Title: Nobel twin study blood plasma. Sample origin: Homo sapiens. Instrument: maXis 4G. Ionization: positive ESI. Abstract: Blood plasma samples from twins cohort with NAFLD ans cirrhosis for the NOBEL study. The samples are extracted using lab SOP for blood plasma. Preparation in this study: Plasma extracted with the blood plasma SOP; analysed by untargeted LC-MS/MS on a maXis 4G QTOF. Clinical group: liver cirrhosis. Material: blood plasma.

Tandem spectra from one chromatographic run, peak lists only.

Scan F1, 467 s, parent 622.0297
strong (>30%): 622.0348
medium (5-30%): 331.9512 540.0062
weak (<5%): 182.9725 184.9606 227.9312 229.9209 243.9405 269.9334 287.9433 289.0054 351.9643 365.2729 393.9724 413.9789 477.9934 535.3217 558.0179

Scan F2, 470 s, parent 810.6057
strong (>30%): 184.0727
medium (5-30%): 104.1062 124.9995 185.0753 810.6008

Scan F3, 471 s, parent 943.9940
strong (>30%): 943.9924
medium (5-30%): 86.0980 104.1066 168.0697 292.1810 305.1438 353.1660 369.2069 431.0933 475.1993 531.2320 531.4020 570.3496 581.2653 727.5854 893.7975 905.7312 915.0843

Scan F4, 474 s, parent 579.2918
strong (>30%): 297.1220 301.1432
medium (5-30%): 86.0973 156.1127 211.0869 273.2327 279.1963 299.0669 327.1208 344.1543 345.1882 361.2747 477.0026 479.2932 487.8615 502.3247 523.3339 545.2381

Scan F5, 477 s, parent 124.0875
strong (>30%): 124.0888
medium (5-30%): 83.0580 107.0477 112.9345 113.8427
weak (<5%): 85.1041 117.9580

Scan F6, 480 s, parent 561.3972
strong (>30%): 561.3995
medium (5-30%): 181.0214 226.9367 234.8972 269.9593 295.1111 311.0322 318.8783 321.1190 333.1787 357.1208 369.0438 372.0658 395.2458 408.7658 417.2448 441.3009 558.3615

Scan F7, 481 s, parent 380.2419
strong (>30%): 380.2365
medium (5-30%): 133.0625 161.0202 162.9672 163.0764 163.9830 167.9533 175.9718 190.9658 240.0950 247.1700 247.2121 274.2710 293.1761 295.2015 307.1738 360.1548 360.2576

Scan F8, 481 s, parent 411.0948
strong (>30%): 411.0968
medium (5-30%): 85.0269 86.0945 125.1320 134.1346 159.1145 166.1662 204.1605 255.9975 263.1303 287.2673 300.0869 316.0082 331.2165 355.2732 391.2834 393.2392 408.2690

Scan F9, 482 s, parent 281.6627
strong (>30%): 86.0987 124.9984 184.0735 240.0990
medium (5-30%): 87.1023 98.9876 123.1153 136.9295 180.9545 195.1739 210.0953 240.0310 241.1003 248.1251 254.1575 257.1596 265.2511 276.1361

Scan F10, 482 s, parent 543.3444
strong (>30%): 146.9819 341.3034 487.2794 543.3452
medium (5-30%): 86.0956 104.1069 125.0001 164.9913 240.1004 342.3086 488.2923 498.4974 507.4964
weak (<5%): 83.0862 181.0267 278.9391 285.2809 541.3062

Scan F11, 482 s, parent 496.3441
strong (>30%): 104.1043 184.0731 494.3640 496.3390
medium (5-30%): 80.9474 87.0998 125.0017 181.0308 185.0803 240.0942 302.6800 322.1643 331.2349 379.2685 381.2202 436.3172 475.7646 493.3206

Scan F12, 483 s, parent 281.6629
strong (>30%): 124.9985 184.0724 240.1005
medium (5-30%): 83.0825 86.0951 101.0578 108.9946 118.9206 131.0007 139.0309 162.9470 163.1490 178.9381 180.9565 185.0779 202.9589 241.1190 247.2467

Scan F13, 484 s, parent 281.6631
strong (>30%): 184.0735 240.0977
medium (5-30%): 97.1035 105.1041 125.0025 128.1518 133.0640 136.9301 137.0949 148.9736 153.1316 162.9503 166.0582 198.9693 201.9065 202.1065 210.9674 265.2556

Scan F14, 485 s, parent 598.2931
strong (>30%): 104.1072 313.1543
medium (5-30%): 124.0747 162.9437 168.1053 173.0937 180.9546 184.0712 197.1148 285.1293 299.1382 314.1646 322.8730 335.1879 519.7191 525.2756 583.2535 596.2657

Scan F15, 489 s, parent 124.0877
strong (>30%): 124.0865
medium (5-30%): 77.0038 84.0553 113.9631

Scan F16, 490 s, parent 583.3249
strong (>30%): 155.0110 184.0730 341.3080 421.2744
medium (5-30%): 83.0477 267.2674 297.1237 317.0632 318.0664 332.1763 375.2139 392.1956 437.7630 523.2328 524.3750 580.3958 581.3771 581.8207

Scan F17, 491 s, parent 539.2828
strong (>30%): 104.1071 506.3592 539.2834
medium (5-30%): 136.9282 140.0700 162.9474 165.0884 184.0739 192.9613 211.0979 225.1090 226.1176 334.9641 341.3002 447.2202 513.8033 536.3549 537.3358

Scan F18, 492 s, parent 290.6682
strong (>30%): 118.9211 131.0027 184.0730 226.0066 282.1648
medium (5-30%): 81.0746 85.0989 87.0015 136.9284 154.9377 164.9396 192.9615 230.1047 240.1109 252.9587 274.0211 284.0172 289.1289

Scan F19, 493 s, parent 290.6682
strong (>30%): 81.0694 104.1076 109.1002 118.9221 154.9467 162.9502 167.0452 168.0527 173.1068 174.0311 180.9567 181.0079 184.0702 185.0740 233.1003 240.1004 256.0100 270.1365

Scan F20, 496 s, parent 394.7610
strong (>30%): 109.0980 124.1205 125.0008 141.0209 157.0122 173.1355 174.8812 177.0525 184.0796 211.1886 247.1434 262.8903 263.2524 291.1726 299.6713 354.0408 357.2384 357.2744

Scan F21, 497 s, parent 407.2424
strong (>30%): 407.2421
medium (5-30%): 173.1312 184.0746 192.1742 213.1149 291.1700 295.1135 299.0611 347.2316 371.2548 387.3301 398.3372 405.2645
weak (<5%): 107.0872 196.1022 252.1700 295.1736 353.1976

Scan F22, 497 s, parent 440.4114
strong (>30%): 440.4144
medium (5-30%): 123.0810 135.0836 140.0686 179.1170 277.2091 281.8036 283.2672 300.2923 303.1788 325.2381 340.3088 341.3267 360.1934 377.3435 387.3240 402.3095 405.3365

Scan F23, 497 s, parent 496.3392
strong (>30%): 184.0748 496.3434
medium (5-30%): 109.0663 193.1242 217.1250 229.1579 313.2761 331.7191 344.1668 430.0527 432.7787 469.2463 476.3815 479.3218 493.2748 493.3122 493.4200 494.3090

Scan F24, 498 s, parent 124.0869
strong (>30%): 124.0853
medium (5-30%): 80.0512 101.0560 122.0397

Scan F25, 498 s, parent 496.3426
strong (>30%): 104.1060 184.0735 493.3085 496.3388
medium (5-30%): 193.8882 249.1844 288.1290 291.1414 294.2223 299.6843 325.2250 361.1428 436.9509 459.2142 461.3488 464.6852 493.2796 494.3373

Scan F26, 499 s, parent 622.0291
strong (>30%): 622.0276
medium (5-30%): 184.0721 247.9338 351.9570 540.0116
weak (<5%): 86.0958 245.9357 267.9365 269.9323 289.9412 290.0038 393.9675 395.9699 411.9835 413.9732 475.9984 477.9947 619.3391

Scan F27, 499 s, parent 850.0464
strong (>30%): 808.0038
medium (5-30%): 104.1072 226.9098 279.1193 313.9589 453.3088 487.2881 511.2415 533.1797 546.3506 809.0121
weak (<5%): 82.9907 190.9883 228.9123 342.1284 442.2140 543.9681 545.3046

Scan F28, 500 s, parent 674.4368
strong (>30%): 184.0724 674.4319
medium (5-30%): 86.0950 124.9957 138.8180 163.0745 300.1918 308.9612 311.0592 379.1606 454.7523 477.2715 529.2277 607.0021 626.2576 646.2733 647.7678 672.4141

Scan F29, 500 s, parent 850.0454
strong (>30%): 808.0023
medium (5-30%): 86.0998 104.1063 162.9547 184.0719 184.1426 228.8900 232.9176 299.9217 371.6832 514.8247 546.3529 547.3510 589.2238 675.9662 676.2249 808.9985 850.0534

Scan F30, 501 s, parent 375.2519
strong (>30%): 331.3040 375.2466
medium (5-30%): 81.0735 129.0777 130.0854 155.0133 159.1190 192.0201 195.1194 199.1821 300.9117 319.2302 331.2028 334.8299 344.9680 355.2678 373.2868 373.3231

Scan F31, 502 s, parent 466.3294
strong (>30%): 294.3191 466.3330
medium (5-30%): 139.1080 147.1138 179.0632 247.1661 295.3204 312.3246 313.3275 392.2951 423.2877 430.3375 431.3250 448.3275 449.3340 463.3469 463.9915 464.3510

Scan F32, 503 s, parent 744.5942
strong (>30%): 184.0727
medium (5-30%): 124.9985 185.0782 289.1713 744.5933
weak (<5%): 228.0800 240.1045

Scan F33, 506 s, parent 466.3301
strong (>30%): 95.0871 184.0714 197.0484 427.3217 447.3416 466.3333
medium (5-30%): 160.0379 175.1487 253.1941 255.2170 317.2599 361.2462 380.2524 403.3647 445.3362 448.3457 463.3338 464.3486

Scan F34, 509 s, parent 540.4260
strong (>30%): 184.0746 283.2653 340.3172 507.4975 538.3835 540.4293
medium (5-30%): 123.1168 124.9948 177.1156 185.0765 227.0881 341.3210 498.4908 498.7185 504.8177 507.9910 519.6909 537.3417

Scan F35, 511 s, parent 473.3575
strong (>30%): 85.0254 95.0858 105.0707 109.1025 123.1209 128.0650 129.0547 173.1393 199.1488 231.2099 239.1255 289.1915 309.2266 317.2543 370.3703 403.2866 435.2455 455.3503

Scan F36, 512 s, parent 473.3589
strong (>30%): 107.0852 133.0989 193.1217 195.0955 200.1579 231.1429 244.2151 247.1726 258.0380 263.2365 265.2035 300.1509 337.0150 369.0513 427.3639 429.8145 437.3439 439.3463

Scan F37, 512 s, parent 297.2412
strong (>30%): 297.2405
medium (5-30%): 123.0793 133.0976 151.1512 178.1666 179.1155 194.1039 211.1388 225.0471 225.0808 239.1921 245.1384 249.0059 263.2313 277.2170 281.2458 283.1609 283.6913

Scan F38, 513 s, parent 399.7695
strong (>30%): 339.2194 357.2366
medium (5-30%): 86.0953 124.9993 225.1857 250.2574 251.8709 258.0510 314.1393 321.2031 338.2144 343.2217 358.6620 362.2124 372.1718 379.3331 397.3069 397.3448

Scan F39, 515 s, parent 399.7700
strong (>30%): 184.0715 185.0621 319.1926 331.2165 339.2195 343.3007 357.2355 371.2522 392.8443
medium (5-30%): 106.9897 117.0713 229.0071 255.1134 285.8375 296.1973 332.2130 358.0643 379.7487

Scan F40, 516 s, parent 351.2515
strong (>30%): 349.1794 351.2541
medium (5-30%): 82.9449 87.0979 95.0900 129.0782 142.0802 159.1167 222.9078 230.1379 237.1067 254.0660 272.0885 288.1162 308.6842 327.1013 332.2167 349.2474

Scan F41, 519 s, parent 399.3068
strong (>30%): 339.2213 357.2364 399.3083
medium (5-30%): 80.9475 141.1328 143.9868 163.0147 182.9061 218.0420 313.1960 325.1712 337.2061 353.0631 355.1467 358.2647 393.0998 397.2371 397.2873

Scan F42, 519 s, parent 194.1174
strong (>30%): 194.1193
medium (5-30%): 83.0217 111.0532 116.9249 135.0431 135.1120 138.0648 150.0712 153.9539 178.0597 178.9926
weak (<5%): 166.8556

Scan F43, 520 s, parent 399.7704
strong (>30%): 163.0185 185.0805 321.2080 331.2139 339.2163 340.2272 357.2309
medium (5-30%): 86.0961 142.0253 149.1388 165.0901 184.0704 244.1745 263.2689 279.1691 327.6547 377.2425 378.0113

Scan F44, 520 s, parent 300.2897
strong (>30%): 300.2877
medium (5-30%): 85.1032 96.0901 111.1185 112.9916 153.1221 163.1493 172.0736 172.9755 179.1744 211.0953 219.2063 231.0583 250.1498 263.9371 282.2733 283.2655 294.1636

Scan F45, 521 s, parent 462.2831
strong (>30%): 181.1206 462.2847
medium (5-30%): 119.0860 144.9239 151.1501 154.1658 201.1295 223.0641 281.2569 350.1563 398.7924 401.7660 411.3323 416.3805 427.3050 445.3281 459.2768 460.2857

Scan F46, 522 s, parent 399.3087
strong (>30%): 399.3069
medium (5-30%): 86.0957 110.9760 123.1167 124.9984 151.1169 169.0186 184.0710 227.1831 261.0774 262.2536 312.2797 313.2061 323.1865 339.2213 345.3169 357.2390 379.2344

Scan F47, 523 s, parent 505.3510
strong (>30%): 505.3466
medium (5-30%): 123.0797 225.0425 283.1929 339.2636 361.2393 363.2508 363.2886 371.0450 375.3145 379.2363 435.7296 453.3317 461.3561 469.3425 489.3620 498.1336 503.3216

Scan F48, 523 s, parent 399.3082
strong (>30%): 399.3115
medium (5-30%): 155.0318 184.0750 337.2095 339.2239 357.2283 361.3282 367.1984 397.2338
weak (<5%): 86.0952 171.1279 175.1482 195.0983 229.1914 241.1166 281.2016 359.3269 363.2956

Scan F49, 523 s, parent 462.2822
strong (>30%): 462.2843
medium (5-30%): 109.0982 150.1326 151.1134 163.1397 180.9594 208.1329 263.2077 320.6856 331.2308 350.1592 351.1598 372.0168 399.7686 415.7512 427.3199 447.3418 459.3053

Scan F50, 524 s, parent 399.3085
strong (>30%): 399.3095
medium (5-30%): 321.2063 322.2191 331.2153 338.1379 339.2180 340.2337 343.2256 357.2348
weak (<5%): 86.0938 243.1271 260.9079 272.1262 313.2079 323.2667 358.2326 375.2184 379.3079

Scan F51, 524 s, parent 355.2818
strong (>30%): 182.1161 355.2818
medium (5-30%): 80.9484 118.9861 135.0827 136.1123 155.1115 161.0962 165.1079 180.1873 197.1101 200.1280 202.1328 230.1417 242.1379 275.1248 320.1932 335.2154

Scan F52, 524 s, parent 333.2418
strong (>30%): 333.2399
medium (5-30%): 101.1080 114.9517 132.9881 135.0844 151.0905 152.1012 165.1656 204.0603 252.1163 276.0088 276.8833 287.0121 299.6834 309.9020 317.2312 326.1963 331.3027

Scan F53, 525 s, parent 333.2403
strong (>30%): 333.2379
medium (5-30%): 107.0723 125.0218 133.0830 141.1609 144.0947 165.0519 187.9812 188.1789 198.9169 213.0085 223.0553 246.0745 273.1433 313.2089 331.1294 331.2046 331.3020

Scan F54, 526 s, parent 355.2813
strong (>30%): 355.2809
medium (5-30%): 77.0396 109.0988 123.0415 134.9955 165.9923 221.1881 230.1379 245.2259 314.2035 329.2800 331.3081 337.2672 353.2409 353.2833
weak (<5%): 158.0034 184.0822 264.9398

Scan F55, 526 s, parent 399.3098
strong (>30%): 339.2213 399.3105
medium (5-30%): 129.0158 129.0580 135.1222 138.9993 184.0767 185.0846 190.0930 311.2982 313.2124 321.2067 337.2019 355.2183 357.2343 359.0278 361.2116 397.2215

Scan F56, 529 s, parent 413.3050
strong (>30%): 413.3053
medium (5-30%): 103.0142 148.1128 151.1112 157.0988 162.9482 173.1003 207.1844 271.1997 284.0987 336.3242 359.1983 363.3594 367.2439 375.7464 398.2329 402.2961 411.2925

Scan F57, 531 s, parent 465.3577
strong (>30%): 141.1247 184.0701 201.1620 223.1752 225.0418 317.2479 349.2413 427.3262 428.3273 429.3386 431.3523 447.3514 463.2872 463.3397
medium (5-30%): 235.1759 297.2242 399.3247 413.3315

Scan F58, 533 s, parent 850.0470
strong (>30%): 184.0735 808.0051
medium (5-30%): 104.1067 125.0020 175.9862 185.0754 228.9092 234.9611 245.9319 246.9245 281.9841 339.9352 563.9662 675.9843 807.9359 809.0063 846.5462 847.5638

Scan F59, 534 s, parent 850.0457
strong (>30%): 184.0730 807.9935
medium (5-30%): 105.1076 124.9978 146.9810 185.0755 299.9211 359.9424 432.9232 478.3250 563.9567 809.0095 828.5369 846.5601 850.0438
weak (<5%): 158.1072 511.3134 788.6256

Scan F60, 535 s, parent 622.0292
strong (>30%): 622.0308
medium (5-30%): 184.0755 475.9909 540.0067
weak (<5%): 212.9147 221.9358 227.9248 246.9149 299.1083 331.9514 351.9606 352.9453 393.9687 455.9950 477.9915 558.0185 583.4036 584.7569

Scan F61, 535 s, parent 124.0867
strong (>30%): 124.0871
weak (<5%): 81.0738

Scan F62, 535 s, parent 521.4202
strong (>30%): 184.0730
medium (5-30%): 95.0828 104.1086 125.0003 176.1560 224.1467 241.1250 311.2166 319.9367 331.2666 408.7691 456.2643 478.3225 486.9469 499.0001 505.2780 519.4127 521.4273

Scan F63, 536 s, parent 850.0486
strong (>30%): 184.0728 807.9952
medium (5-30%): 80.9484 166.0662 236.9637 277.2123 319.9287 359.9479 377.2674 497.2188 563.9586 604.6460 809.0035 830.5755 846.5428 850.0417
weak (<5%): 227.9367 543.9695

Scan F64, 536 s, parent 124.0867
strong (>30%): 124.0879
medium (5-30%): 83.0589

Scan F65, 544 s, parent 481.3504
strong (>30%): 481.3532
medium (5-30%): 339.2518 479.3344
weak (<5%): 99.0825 109.1015 155.0633 157.1051 189.1721 191.1453 195.0030 253.2152 263.0400 281.2526 429.3405 447.3439 465.3581 467.3718 479.2643

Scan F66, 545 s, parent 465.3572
strong (>30%): 213.1624 411.3297 429.3335 430.3397 447.3547 465.3633
medium (5-30%): 163.1169 189.1663 201.1666 209.0390 279.2354 281.0476 315.2285 337.2212 401.3395 405.3492 406.3482 463.3720

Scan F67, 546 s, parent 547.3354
strong (>30%): 263.0464 319.1100 375.1726 431.2349 487.2999 488.3025
medium (5-30%): 376.1805 432.2404 489.3047 509.2820
weak (<5%): 264.0467 320.1094 510.2901

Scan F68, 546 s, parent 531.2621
strong (>30%): 531.2619
medium (5-30%): 263.0501 319.1046 375.1732 431.2473 487.2982 488.3144 515.2243
weak (<5%): 159.1195 177.0864 252.9541 320.1147 391.2080 432.2816 434.2397 515.3662 518.3964 529.3442

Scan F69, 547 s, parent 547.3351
strong (>30%): 263.0467 319.1096 375.1729 431.2340 487.2973 488.3040
medium (5-30%): 320.1175 376.1797 432.2353 489.3050 509.2810 510.2841
weak (<5%): 377.1763 505.3122

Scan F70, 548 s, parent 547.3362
strong (>30%): 263.0463 319.1095 375.1725 431.2352 487.2992 488.3004
medium (5-30%): 184.0721 264.0499 320.1139 376.1731 432.2363 509.2839
weak (<5%): 433.2451

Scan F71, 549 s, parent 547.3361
strong (>30%): 263.0465 375.1716 431.2338 487.2959 488.3029
medium (5-30%): 104.1074 184.0721 319.1097 320.1110 376.1778 432.2429 509.2807 510.2841
weak (<5%): 125.0017 489.2989

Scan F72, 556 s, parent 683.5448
strong (>30%): 184.0732 353.2685
medium (5-30%): 117.0701 354.2726 609.5110 680.4448
weak (<5%): 160.9916 289.1393 347.2293 370.2188 409.7874 410.2287 431.0964 433.1354 466.3689 479.3589

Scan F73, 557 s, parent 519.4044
strong (>30%): 184.0735 501.3990 516.3718 517.3789
medium (5-30%): 95.0862 121.1049 147.1180 264.1710 277.2164 278.2132 301.2118 393.3011 407.3137 463.3397 483.3652 485.3668 502.3911 507.5033

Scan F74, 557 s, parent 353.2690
strong (>30%): 311.1529 329.1557 353.2700
medium (5-30%): 123.1231 145.0151 166.0949 167.0420 183.0269 190.9960 205.0220 213.0195 312.1598 317.0768 329.1916 331.1581 332.3071 338.3387 351.2104
